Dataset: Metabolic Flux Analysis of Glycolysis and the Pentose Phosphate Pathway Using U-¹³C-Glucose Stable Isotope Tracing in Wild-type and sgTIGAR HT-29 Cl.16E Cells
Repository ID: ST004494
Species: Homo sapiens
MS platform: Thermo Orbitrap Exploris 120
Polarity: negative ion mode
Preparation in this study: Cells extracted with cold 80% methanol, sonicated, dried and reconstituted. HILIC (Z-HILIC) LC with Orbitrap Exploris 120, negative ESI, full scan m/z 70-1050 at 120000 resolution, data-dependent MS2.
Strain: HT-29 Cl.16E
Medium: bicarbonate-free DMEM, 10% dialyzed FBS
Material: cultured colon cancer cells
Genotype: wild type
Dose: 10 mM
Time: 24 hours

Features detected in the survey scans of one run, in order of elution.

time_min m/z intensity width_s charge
4.38 996.989 4.1e5 3 -
4.38 411.991 3.4e5 3 -
4.38 364.979 2.4e5 2 -
4.38 341.109 1.6e6 3 -
4.38 862.004 8.3e5 4 -
4.38 447.035 6.9e5 6 -
4.38 873.985 6.5e5 6 -
4.38 860.995 2.2e5 8 -
4.39 955.988 5.9e5 4 -
4.39 656.057 3.4e5 5 -
4.39 938.081 3.1e5 6 -
4.39 850.524 2.2e5 4 -
4.39 903.507 5.8e5 5 -
4.39 1037.990 4.8e5 2 -
4.39 116.072 4.0e5 20 -
4.39 320.997 3.7e5 8 -
4.39 1000.983 3.1e5 6 -
4.39 992.995 2.5e5 2 -
4.40 915.488 4.3e5 4 -
4.40 651.010 2.9e5 6 -
4.40 143.024 2.6e5 3 -
4.40 201.026 1.3e6 9 -
4.40 365.031 5.2e5 6 -
4.40 956.489 3.2e5 2 2
4.40 187.098 2.4e5 2 -
4.41 554.007 6.1e5 7 -
4.41 874.486 3.1e5 6 -
4.41 840.970 2.5e5 4 -
4.41 659.001 2.2e5 3 -
4.41 1008.969 7.5e5 8 -
4.41 914.986 7.2e5 5 1
4.41 926.967 6.4e5 8 1
4.41 799.969 3.5e5 2 -
4.41 73.030 2.9e5 5 -
4.41 968.470 2.4e5 5 -
4.41 1045.054 2.4e5 2 -
4.42 246.042 1.4e6 6 -
4.42 403.000 7.2e5 12 1
4.42 283.029 6.7e5 8 -
4.42 836.976 4.1e5 8 -
4.42 746.986 2.1e5 2 -
4.42 977.021 5.3e5 9 1
4.42 472.004 4.8e5 9 -
4.43 832.983 8.2e5 6 -
4.43 844.964 5.9e5 6 -
4.43 750.980 5.8e5 6 2
4.43 492.051 5.4e5 6 -
4.43 168.989 5.1e5 25 -
4.43 738.060 4.5e5 3 -
4.43 305.014 4.0e5 2 -
4.43 792.483 3.3e5 6 -
4.43 410.048 3.3e5 6 -
4.43 1038.492 2.4e5 4 -
4.43 910.993 2.2e5 2 -
4.43 203.023 2.2e5 8 -
4.43 665.072 2.1e5 2 -
4.43 791.982 7.4e5 6 1
4.43 112.052 5.6e5 19 -
4.43 569.005 2.1e5 3 -
4.43 74.025 7.5e5 1 -
4.43 718.013 4.0e5 7 -
4.43 574.054 3.7e5 6 -
4.43 762.961 3.3e5 6 -
4.43 1020.951 2.9e5 4 -
4.43 668.977 2.1e5 1 -
4.44 164.039 1.2e6 8 -
4.44 934.954 2.8e5 3 -
4.44 223.013 2.2e5 1 -
4.44 938.947 2.6e5 5 -
4.44 881.972 2.1e5 3 -
4.45 885.965 4.3e5 5 -
4.45 967.968 3.5e5 6 -
4.45 897.946 2.2e5 4 -
4.45 143.991 1.6e6 6 -
4.45 390.001 6.3e5 8 -
4.45 130.087 5.2e5 17 -
4.45 709.978 3.9e5 6 -
4.45 852.951 2.8e5 4 -
4.46 225.995 7.3e5 7 -
4.46 141.021 5.7e5 4 1
4.46 223.028 4.7e5 3 -
4.47 141.014 5.6e5 3 -
4.47 754.974 4.4e5 8 1
4.47 803.962 2.7e5 6 -
4.47 979.949 2.5e5 4 -
4.47 672.970 3.7e5 8 -
4.48 249.016 3.7e5 7 -
4.48 114.056 3.4e5 34 -
4.48 435.152 2.4e5 2 -
4.48 143.991 1.3e6 3 -
4.48 696.989 2.7e5 7 -
4.49 201.026 1.0e6 10 1
4.49 116.973 4.3e5 2 -
4.49 85.004 6.1e5 4 -
4.49 187.098 4.1e5 3 -
4.49 167.066 3.7e5 6 -
4.49 161.046 2.1e5 5 -
4.50 459.194 4.6e5 3 -
4.50 158.034 4.3e5 1 -
4.51 76.031 1.7e6 1 -
4.51 754.010 3.3e5 1 -
4.51 730.049 2.4e5 2 -
4.51 836.014 2.3e5 1 -
4.51 119.017 1.1e6 4 -
4.51 402.037 9.8e5 2 1
4.51 484.040 6.4e5 2 1
4.51 566.043 6.1e5 2 1
4.51 648.046 5.7e5 1 1
4.51 404.044 3.3e5 4 -
4.51 672.008 3.1e5 2 -
4.51 486.047 3.1e5 2 -
4.51 568.050 2.1e5 2 -
4.51 590.004 2.1e5 1 -
4.52 320.034 9.9e5 5 -
4.52 154.947 8.7e5 2 -
4.52 183.061 8.0e5 1 -
4.52 88.040 6.6e5 1 -
4.52 89.024 5.7e5 4 -
4.52 238.031 5.7e5 4 -
4.52 155.065 5.2e5 1 -
4.52 322.041 4.4e5 4 1
4.52 296.108 3.6e5 4 -
4.52 665.064 2.4e5 3 -
4.52 290.088 2.3e5 4 -
4.52 159.002 1.9e6 1 -
4.52 221.031 1.5e6 4 1
4.52 581.054 3.3e5 4 -
4.52 522.190 2.6e5 3 -
4.52 663.057 2.3e5 4 -
4.52 124.007 2.3e5 3 -
4.52 259.091 1.1e6 6 -
4.52 161.009 8.2e5 3 -
4.52 77.015 4.6e5 1 -
4.52 583.061 3.1e5 3 -
4.52 253.042 2.7e5 3 -
4.52 299.008 2.1e5 2 -
4.53 158.035 1.9e6 4 -
4.53 196.994 1.9e6 3 1
4.53 217.072 1.5e6 2 1
4.53 286.049 1.1e6 4 -
4.53 178.984 1.0e6 3 -
4.53 253.083 5.2e5 3 -
4.53 298.085 4.7e5 2 -
4.53 134.036 3.7e5 3 -
4.53 261.053 2.6e5 3 -
4.53 135.030 2.6e5 4 -
4.53 240.038 2.5e5 2 -
4.53 695.085 2.4e5 2 -
4.53 342.111 2.4e5 2 -
4.53 298.130 2.4e5 6 -
4.53 197.994 2.2e5 3 -
4.53 255.048 2.1e5 3 -
4.53 200.068 1.3e6 2 -
4.53 183.061 1.2e6 3 -
4.53 295.102 6.8e5 4 -
4.53 417.048 5.3e5 3 1
4.53 337.052 4.4e5 3 -
4.53 434.065 3.5e5 2 -
4.53 499.051 3.4e5 4 -
4.53 232.925 3.4e5 3 -
4.53 501.058 3.2e5 3 -
4.53 353.149 2.6e5 3 -
4.53 514.062 2.6e5 2 -
4.53 300.092 2.5e5 2 -
4.53 786.039 2.3e5 3 -
4.53 177.040 2.2e5 3 -
4.53 156.944 2.1e5 3 -
4.54 137.036 9.9e5 2 -
4.54 89.024 7.2e5 4 -
4.54 175.052 5.9e5 2 -
4.54 335.045 5.6e5 3 -
4.54 136.052 5.4e5 4 -
4.54 419.055 4.8e5 2 1
4.54 134.047 3.5e5 10 -
4.54 598.072 3.1e5 2 -
4.54 516.069 3.1e5 2 -
4.54 596.065 2.8e5 2 -
4.54 680.075 2.8e5 2 -
4.54 256.961 2.7e5 3 -
4.54 157.031 2.7e5 3 -
4.54 432.059 2.5e5 2 -
4.54 172.958 1.8e6 3 -
4.54 248.053 1.3e6 2 -
4.54 92.034 9.1e5 6 -
4.54 250.060 8.2e5 2 -
4.54 185.076 4.7e5 4 -
4.54 165.040 3.4e5 4 -
4.54 75.009 2.3e5 5 -
4.54 236.065 2.2e5 5 -
4.55 139.043 8.9e5 4 -
4.55 77.015 4.8e5 2 -
4.55 72.009 4.2e5 4 -
4.55 110.072 3.3e5 4 -
4.55 93.046 6.9e5 4 -
4.55 416.145 5.6e5 3 -
4.55 216.018 5.5e5 3 -
4.55 83.025 4.1e5 6 -
4.55 105.038 2.7e5 4 -
4.55 187.061 2.2e5 3 -
4.55 404.104 2.2e5 4 -
4.55 472.207 2.1e5 4 -
4.56 171.039 1.9e6 2 -
4.56 173.045 1.7e6 1 -
4.56 185.054 4.7e5 2 -
4.56 278.118 2.8e5 2 -
4.56 244.083 2.2e5 3 -
4.56 170.043 7.3e5 3 -
4.56 242.076 4.4e5 2 -
4.57 127.051 8.8e5 2 1
4.57 137.036 7.0e5 2 -
4.57 286.102 2.8e5 3 -
4.57 149.075 5.6e5 2 -
4.57 230.039 2.1e6 3 1
4.57 109.041 2.7e5 4 -
4.58 127.051 1.1e6 2 -
4.58 150.079 9.5e5 3 -
4.58 128.035 4.8e5 7 -
4.58 322.113 2.1e5 4 -
4.58 149.075 5.5e5 2 -
4.58 235.056 4.2e5 3 -
4.58 234.053 2.6e5 3 -
4.58 148.072 2.3e5 4 -
4.58 167.044 2.1e5 3 -
4.59 227.065 7.1e5 3 1
4.59 85.004 4.8e5 9 -
4.60 116.929 6.9e5 6 -
4.60 387.026 1.7e6 6 -
4.60 551.032 7.3e5 5 -
4.61 223.020 1.7e6 9 1
4.61 469.029 8.9e5 6 -
4.62 633.035 5.9e5 5 1
4.62 509.022 2.9e5 5 -
4.62 388.029 2.4e5 6 -
4.62 306.026 2.3e5 7 -
4.63 116.929 8.8e5 3 -
4.63 130.087 3.7e5 1 -
4.63 492.990 3.5e5 5 1
4.64 656.997 6.0e5 5 -
4.64 574.994 4.8e5 5 1
4.64 410.987 4.6e5 5 1
4.64 739.000 3.8e5 5 1
4.64 194.906 3.4e5 8 -
4.64 345.015 3.0e5 5 1
4.64 427.019 2.5e5 5 -
4.64 821.003 2.3e5 5 1
4.64 172.958 3.3e5 2 -
4.64 116.973 3.3e5 7 -
4.64 672.971 2.3e5 5 1
4.64 158.939 2.2e5 9 -
4.65 137.036 3.3e5 1 -
4.65 165.040 5.8e5 1 -
4.65 160.936 2.6e5 3 -
4.66 154.947 6.5e5 5 -
4.66 172.958 4.4e5 2 -
4.66 131.046 2.4e5 1 -
4.66 116.929 9.3e5 4 -
4.66 168.043 2.1e5 1 -
4.67 155.066 1.6e6 1 1
4.67 145.062 8.5e5 2 -
4.67 152.996 7.0e5 1 -
4.67 102.056 5.1e5 1 -
4.67 112.052 4.9e5 7 -
4.67 481.008 4.5e5 4 1
4.67 563.011 3.8e5 2 1
4.67 399.005 3.3e5 4 -
4.67 645.014 2.1e5 3 -
4.67 331.114 8.2e5 3 1
4.67 176.044 6.8e5 4 1
4.67 644.129 2.2e5 3 -
4.68 295.102 8.2e5 3 1
4.68 200.068 7.5e5 4 -
4.68 480.123 6.3e5 4 -
4.68 183.061 5.4e5 3 -
4.68 562.126 4.3e5 4 1
4.68 175.072 3.1e5 2 -
4.68 195.051 1.8e6 4 1
4.68 165.040 1.6e6 4 1
4.68 137.036 9.6e5 2 1
4.68 152.996 7.6e5 2 -
4.68 92.034 7.3e5 16 -
4.68 93.046 6.5e5 5 1
4.68 136.052 5.0e5 4 -
4.68 658.233 3.9e5 2 1
4.68 411.165 3.4e5 2 -
4.68 110.072 3.3e5 3 -
4.68 174.016 3.1e5 3 -
4.68 155.046 3.1e5 5 -
4.68 375.154 2.8e5 2 -
4.68 322.101 2.8e5 2 -
4.68 134.047 2.7e5 21 -
4.68 134.036 2.7e5 4 -
4.68 265.033 2.6e5 3 -
4.68 90.019 2.4e5 3 -
4.68 203.075 2.3e5 3 -
4.68 78.958 2.1e5 3 -
4.69 113.036 1.7e6 2 1
4.69 139.043 7.6e5 4 -
4.69 319.091 7.5e5 2 1
4.69 78.959 7.1e5 3 -
4.69 272.086 5.5e5 2 1
4.69 737.226 5.0e5 3 1
4.69 77.015 4.0e5 4 -
4.69 259.091 3.7e5 3 -
4.69 285.082 3.3e5 2 -
4.69 740.236 3.0e5 3 1
4.69 155.059 3.0e5 4 -
4.69 156.006 2.8e5 3 -
4.69 253.009 2.7e5 4 -
4.69 197.022 2.2e5 4 -
4.69 398.120 1.8e6 3 1
4.69 107.045 1.3e6 1 -
4.69 308.098 9.5e5 3 -
4.69 171.006 8.1e5 4 -
4.69 114.020 7.6e5 2 -
4.69 655.223 6.5e5 2 1
4.69 576.229 6.5e5 2 1
4.69 189.013 5.7e5 1 -
4.69 216.024 5.6e5 4 -
4.69 401.130 4.9e5 3 1
4.69 299.102 4.2e5 3 -
4.69 388.149 3.3e5 2 -
4.69 234.999 3.2e5 4 -
4.69 95.025 3.1e5 2 -
4.70 573.219 1.0e6 2 1
4.70 168.043 5.6e5 3 -
4.70 203.087 5.2e5 5 -
4.70 228.064 4.5e5 2 -
4.70 209.155 3.5e5 5 1
4.70 257.043 3.3e5 2 -
4.70 213.049 2.1e5 3 -
4.70 253.144 2.1e5 4 -
4.70 427.589 7.4e5 5 -
4.70 184.059 4.0e5 3 -
4.70 75.009 2.9e5 4 -
4.70 283.264 2.4e5 76 -
4.70 425.081 2.4e5 3 -
4.70 430.222 2.4e5 4 -
4.71 258.071 1.1e6 2 -
4.71 259.074 7.5e5 2 -
4.71 192.023 6.8e5 1 -
4.71 361.138 6.4e5 2 -
4.71 246.079 5.9e5 2 -
4.71 364.148 5.4e5 2 1
4.71 186.038 4.2e5 1 -
4.71 248.086 3.7e5 3 -
4.71 260.077 3.0e5 2 -
4.71 84.045 2.8e5 3 -
4.71 189.013 1.5e6 1 -
4.71 284.097 9.5e5 3 1
4.71 72.009 6.8e5 4 -
4.71 261.080 6.3e5 2 1
4.71 362.141 4.1e5 2 -
4.71 191.019 3.5e5 2 -
4.71 131.046 2.0e6 2 -
4.71 281.087 1.8e6 3 -
4.71 282.090 1.1e6 3 -
4.71 427.087 6.1e5 5 -
4.71 130.087 4.2e5 23 -
4.72 233.067 2.2e6 2 -
4.72 235.073 1.9e6 2 -
4.72 237.080 7.0e5 2 -
4.72 428.091 5.9e5 4 2
4.72 283.094 4.0e5 3 -
4.72 186.038 6.6e5 1 -
4.72 236.077 5.9e5 2 -
4.72 424.579 5.1e5 4 -
4.72 459.195 4.4e5 2 1
4.72 461.202 3.2e5 2 -
4.73 190.016 1.5e6 3 -
4.73 192.023 1.2e6 2 -
4.73 458.192 6.8e5 3 -
4.73 187.042 5.0e5 4 -
4.73 116.072 2.9e5 11 -
4.73 508.219 2.5e5 2 -
4.73 191.020 4.7e5 2 -
4.73 353.149 3.6e5 4 -
4.73 389.126 3.0e5 6 -
4.74 189.048 3.5e5 4 -
4.74 112.052 4.7e5 24 -
4.75 116.929 5.8e5 4 -
4.75 88.040 2.8e5 6 -
4.75 142.020 4.8e5 21 -
4.75 90.019 3.9e5 2 -
4.75 194.906 2.8e5 3 -
4.76 415.146 5.2e5 3 -
4.76 493.192 4.2e5 3 -
4.76 430.196 3.0e5 3 -
4.77 478.141 7.2e5 3 1
4.78 91.050 8.9e5 2 -
4.78 404.105 4.4e5 5 1
4.78 172.022 2.5e5 3 -
4.79 308.099 1.8e6 2 1
4.79 90.019 1.4e6 2 -
4.79 311.109 1.0e6 2 1
4.79 416.145 9.6e5 6 -
4.79 286.124 9.2e5 2 1
4.79 106.042 8.4e5 1 -
4.79 162.068 8.2e5 2 -
4.79 317.129 7.3e5 2 -
4.79 318.132 4.5e5 2 -
